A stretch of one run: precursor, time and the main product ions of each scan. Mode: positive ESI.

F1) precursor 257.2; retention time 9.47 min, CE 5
58.8: 571; 69.3: 657; 71.5: 457; 77.4: 428; 157.2: 514; 157.9: 571; 257.2: 999

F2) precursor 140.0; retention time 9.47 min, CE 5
60.5: 146; 62.0: 122; 63.2: 278; 99.0: 999; 99.0: 165; 99.4: 408; 101.0: 364; 102.0: 434; 111.4: 321; 140.1: 260; 140.1: 226

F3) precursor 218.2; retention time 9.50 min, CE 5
54.1: 423; 62.0: 525; 81.9: 489; 82.9: 348; 83.3: 322; 84.5: 249; 85.8: 508; 93.9: 322; 97.1: 406; 112.5: 254; 114.9: 254; 117.8: 999; 125.6: 491; 127.1: 423; 130.2: 643; 132.1: 491; 133.1: 252; 143.4: 271; 143.5: 931; 149.1: 237; 150.1: 334; 157.3: 254; 159.1: 288; 170.0: 339; 179.0: 559; 179.6: 846; 183.9: 237; 197.8: 643; 216.0: 271; 218.2: 237

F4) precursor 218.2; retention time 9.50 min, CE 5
60.1: 942; 62.0: 657; 72.7: 999; 112.1: 971; 126.7: 486; 135.1: 571; 159.0: 542; 170.8: 400; 177.1: 828; 181.1: 457; 190.7: 828; 218.2: 942

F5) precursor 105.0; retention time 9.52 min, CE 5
51.6: 386; 52.8: 254; 52.8: 372; 52.8: 439; 61.1: 271; 62.1: 322; 63.7: 254; 64.0: 331; 64.8: 609; 66.1: 350; 77.0: 559; 78.8: 322; 79.3: 271; 90.4: 491; 90.7: 999; 95.9: 542; 95.9: 406; 96.0: 237; 103.3: 491

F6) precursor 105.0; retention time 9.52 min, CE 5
74.4: 999; 76.7: 750; 77.0: 500; 90.2: 425; 96.8: 466; 105.0: 475

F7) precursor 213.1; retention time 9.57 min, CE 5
51.4: 198; 53.0: 237; 64.4: 384; 66.6: 480; 76.8: 480; 79.3: 230; 80.4: 386; 80.6: 616; 85.0: 209; 91.2: 396; 101.2: 772; 103.8: 365; 104.4: 365; 111.5: 302; 115.8: 230; 145.8: 230; 147.9: 156; 159.1: 282; 161.1: 146; 161.9: 177; 164.6: 459; 175.0: 574; 185.9: 939; 186.0: 198; 191.3: 396; 196.4: 417; 213.1: 999; 213.2: 524

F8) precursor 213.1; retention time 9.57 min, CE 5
55.2: 182; 67.8: 242; 129.3: 151; 131.5: 434; 144.8: 161; 148.1: 262; 194.1: 161; 200.8: 141; 213.1: 303; 213.1: 182; 213.1: 999

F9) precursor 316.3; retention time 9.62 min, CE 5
60.3: 11; 85.0: 16; 95.1: 8; 257.2: 27; 257.2: 17; 258.2: 16; 285.2: 7; 316.3: 999

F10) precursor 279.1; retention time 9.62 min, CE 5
115.8: 30; 151.3: 36; 172.0: 43; 173.0: 39; 174.1: 22; 175.1: 25; 178.6: 33; 192.0: 33; 201.0: 24; 201.0: 424; 203.1: 59; 210.7: 30; 239.1: 27; 240.4: 31; 241.1: 37; 243.9: 22; 256.5: 22; 260.1: 24; 262.1: 21; 262.7: 22; 263.2: 37; 279.1: 999

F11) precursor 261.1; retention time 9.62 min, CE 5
86.1: 101; 112.5: 155; 128.9: 216; 140.0: 155; 184.4: 189; 243.1: 128; 261.1: 999; 261.1: 175

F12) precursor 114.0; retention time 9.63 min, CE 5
72.9: 999

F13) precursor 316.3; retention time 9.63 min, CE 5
85.0: 28; 144.1: 10; 257.2: 45; 282.9: 7; 303.6: 12; 316.3: 999

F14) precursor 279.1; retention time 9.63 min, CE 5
108.5: 17; 121.1: 22; 137.2: 22; 152.1: 23; 153.0: 19; 156.1: 57; 171.0: 20; 199.1: 51; 201.0: 257; 201.4: 24; 202.1: 29; 202.4: 20; 206.9: 16; 227.4: 24; 237.4: 14; 239.1: 15; 249.0: 31; 265.9: 43; 279.1: 999

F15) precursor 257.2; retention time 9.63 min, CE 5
50.4: 242; 55.8: 175; 61.0: 233; 103.7: 175; 116.0: 175; 119.3: 184; 124.9: 407; 140.8: 165; 142.7: 223; 149.6: 175; 160.4: 340; 162.5: 203; 167.0: 378; 168.6: 504; 168.9: 252; 172.5: 233; 173.2: 252; 183.0: 310; 185.9: 999; 185.9: 271; 186.4: 340; 189.1: 175; 190.8: 252; 193.3: 194; 204.8: 456; 213.2: 223; 222.4: 213; 226.0: 145; 227.1: 145; 235.5: 204; 238.3: 437; 243.1: 184; 243.4: 485; 257.1: 184; 257.2: 252

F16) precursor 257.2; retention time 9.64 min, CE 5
63.1: 529; 143.1: 440; 152.3: 999; 178.0: 470; 185.0: 411; 216.9: 764

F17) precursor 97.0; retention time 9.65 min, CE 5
60.5: 759; 62.5: 999; 69.6: 277; 78.1: 314

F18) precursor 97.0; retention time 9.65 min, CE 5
95.3: 999

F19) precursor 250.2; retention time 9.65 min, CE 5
50.9: 275; 51.7: 211; 53.7: 465; 56.5: 211; 64.1: 239; 68.0: 197; 69.0: 324; 70.2: 366; 76.7: 999; 79.9: 267; 80.5: 915; 87.5: 392; 91.0: 348; 93.1: 338; 104.3: 250; 107.4: 393; 124.8: 634; 134.8: 225; 157.2: 225; 160.8: 225; 163.0: 351; 209.7: 408; 221.4: 324; 227.8: 296; 228.2: 310; 233.2: 366; 237.7: 267; 246.6: 239; 250.2: 384; 250.2: 123

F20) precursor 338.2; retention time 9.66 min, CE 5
159.1: 384; 167.1: 743; 199.0: 384; 245.9: 410; 279.6: 384; 280.2: 410; 297.1: 999; 304.5: 897; 338.2: 384; 338.3: 487

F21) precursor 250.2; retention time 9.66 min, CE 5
61.5: 517; 84.1: 517; 148.6: 689; 165.1: 482; 204.1: 999; 250.2: 827

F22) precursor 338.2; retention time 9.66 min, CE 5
55.0: 104; 96.4: 319; 113.5: 104; 139.1: 141; 139.7: 111; 147.4: 141; 206.9: 156; 227.2: 104; 242.1: 178; 279.2: 999; 298.1: 401; 338.2: 226; 338.2: 292

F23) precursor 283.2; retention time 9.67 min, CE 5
50.5: 182; 54.8: 192; 55.3: 500; 62.0: 151; 62.7: 236; 64.1: 999; 69.0: 181; 77.3: 245; 82.0: 284; 82.4: 200; 90.1: 161; 99.9: 315; 108.4: 169; 109.1: 177; 117.5: 815; 121.0: 392; 128.8: 522; 139.2: 169; 142.2: 177; 144.8: 315; 147.0: 169; 152.8: 161; 176.0: 438; 179.8: 561; 179.9: 430; 181.3: 192; 187.4: 184; 194.9: 169; 203.0: 154; 209.0: 177; 239.0: 153; 241.0: 269; 243.8: 223; 250.2: 254; 250.8: 254; 283.1: 238

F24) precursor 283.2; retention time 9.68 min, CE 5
85.9: 148; 95.8: 999; 100.6: 177; 118.1: 148; 130.9: 139; 136.5: 297; 167.0: 267; 190.8: 396; 193.0: 216; 225.1: 445; 240.2: 178; 248.5: 247; 249.3: 197; 260.1: 158; 272.6: 198; 283.2: 653

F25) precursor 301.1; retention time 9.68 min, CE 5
54.6: 561; 57.3: 274; 63.8: 260; 69.7: 506; 80.1: 287; 80.3: 246; 85.0: 239; 85.8: 246; 86.7: 534; 92.2: 588; 104.4: 410; 117.1: 479; 125.6: 356; 126.2: 588; 139.3: 370; 141.6: 246; 142.0: 301; 157.1: 725; 157.5: 342; 181.1: 534; 188.0: 205; 200.1: 219; 208.4: 219; 214.3: 643; 216.5: 246; 228.0: 370; 231.8: 356; 232.8: 260; 235.3: 260; 237.1: 287; 238.2: 465; 248.1: 397; 267.2: 205; 268.2: 205; 277.2: 246; 301.1: 999

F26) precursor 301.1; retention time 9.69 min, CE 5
53.2: 162; 105.7: 695; 121.6: 162; 138.8: 209; 140.5: 999; 159.4: 999; 209.3: 219; 222.0: 171; 225.1: 171; 258.8: 414; 259.4: 143; 261.4: 152; 264.3: 305; 268.8: 133; 285.1: 314; 301.1: 323; 301.2: 143

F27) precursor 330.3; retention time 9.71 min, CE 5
51.0: 387; 57.2: 475; 93.0: 325; 107.0: 225; 116.0: 325; 121.5: 524; 121.9: 675; 123.9: 262; 125.2: 350; 130.2: 487; 138.5: 512; 142.4: 999; 146.8: 337; 164.8: 337; 168.7: 575; 219.8: 350; 224.6: 662; 239.6: 362; 250.1: 287; 251.9: 425; 257.4: 412; 262.0: 225; 264.4: 350; 271.2: 562; 275.0: 450; 283.3: 350; 283.6: 599; 296.5: 412; 303.3: 250; 307.8: 300; 312.2: 375; 315.4: 912; 315.5: 350; 318.3: 237; 318.9: 512; 330.4: 325

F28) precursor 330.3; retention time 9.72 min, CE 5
73.2: 500; 85.0: 549; 181.0: 437; 228.3: 843; 232.7: 437; 265.2: 718; 266.8: 687; 330.1: 593; 330.2: 999; 330.3: 468; 330.5: 531

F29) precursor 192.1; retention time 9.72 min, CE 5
53.2: 999; 57.0: 68; 61.6: 64; 61.9: 120; 70.4: 64; 71.6: 102; 75.0: 64; 77.7: 256; 77.9: 68; 89.3: 145; 91.1: 137; 108.1: 290; 108.4: 128; 119.5: 77; 121.5: 124; 136.9: 64; 142.5: 90; 150.4: 85; 152.6: 137; 158.3: 98; 164.9: 196; 165.8: 124; 168.8: 124; 174.1: 239; 175.1: 110; 182.9: 137; 189.7: 115; 190.2: 111; 192.1: 192

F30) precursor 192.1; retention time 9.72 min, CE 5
61.0: 992; 69.1: 651; 91.1: 257; 135.1: 257; 148.0: 257; 151.1: 411; 157.1: 291; 159.6: 325; 168.3: 480; 174.2: 736; 192.0: 240; 192.1: 999; 192.1: 133

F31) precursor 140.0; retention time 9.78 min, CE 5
51.3: 236; 71.5: 253; 89.5: 330; 95.9: 573; 97.6: 725; 98.0: 455; 99.0: 455; 99.7: 439; 101.0: 358; 101.0: 999; 103.7: 287; 104.7: 287; 118.6: 253; 119.6: 253; 120.9: 303; 140.0: 253

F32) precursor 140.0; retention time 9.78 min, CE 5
64.4: 213; 98.0: 200; 99.0: 999; 101.0: 386; 117.1: 533; 140.0: 591; 140.1: 360

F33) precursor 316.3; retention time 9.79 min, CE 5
54.1: 8; 57.1: 5; 85.0: 28; 86.0: 17; 87.0: 6; 114.6: 21; 122.0: 9; 128.3: 15; 129.4: 13; 131.0: 19; 140.1: 10; 144.1: 13; 144.1: 13; 155.1: 6; 173.2: 5; 183.9: 6; 216.9: 7; 234.8: 10; 257.2: 28; 267.2: 8; 279.2: 9; 294.3: 7; 295.1: 5; 297.2: 10; 297.9: 12; 302.7: 9; 311.0: 13; 315.9: 7; 316.2: 5; 316.3: 999; 316.4: 5

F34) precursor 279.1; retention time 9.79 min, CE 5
54.9: 20; 57.1: 17; 97.2: 18; 98.9: 16; 107.8: 17; 119.6: 39; 147.3: 77; 150.1: 18; 150.6: 116; 192.8: 32; 201.0: 324; 202.1: 36; 231.9: 48; 252.0: 17; 279.1: 999; 279.2: 16; 279.4: 22

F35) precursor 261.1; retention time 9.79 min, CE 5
55.1: 599; 65.3: 280; 80.7: 999; 97.9: 320; 104.0: 360; 138.1: 459; 159.1: 340; 205.2: 639; 215.1: 500; 239.1: 679; 260.9: 380; 261.1: 579

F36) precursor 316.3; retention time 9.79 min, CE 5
57.0: 13; 81.1: 6; 85.0: 11; 155.1: 8; 199.9: 7; 244.4: 11; 248.2: 6; 257.2: 30; 257.9: 7; 275.1: 19; 275.9: 5; 286.2: 6; 316.2: 6; 316.3: 999; 316.3: 5

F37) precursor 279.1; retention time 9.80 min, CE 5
117.1: 29; 129.0: 27; 146.0: 18; 173.5: 66; 201.0: 262; 201.6: 38; 219.9: 23; 244.4: 23; 247.1: 25; 260.8: 18; 261.2: 27; 263.2: 29; 279.1: 999

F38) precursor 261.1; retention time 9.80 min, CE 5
83.2: 542; 144.9: 400; 151.9: 400; 179.6: 400; 180.9: 970; 182.5: 856; 183.1: 542; 183.3: 571; 208.0: 542; 222.9: 514; 261.1: 999

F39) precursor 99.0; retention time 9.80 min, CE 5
51.2: 261; 54.6: 237; 55.6: 330; 65.9: 217; 66.8: 203; 69.3: 319; 74.0: 362; 75.2: 376; 81.1: 217; 91.0: 999; 98.7: 203

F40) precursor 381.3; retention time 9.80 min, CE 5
72.3: 567; 129.0: 513; 212.8: 540; 213.1: 567; 224.0: 999; 249.2: 621; 255.2: 405; 297.2: 594; 329.3: 918; 335.8: 432; 342.9: 567; 362.0: 675; 381.3: 582; 381.3: 597

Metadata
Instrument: Waters SYNAPT G2-S
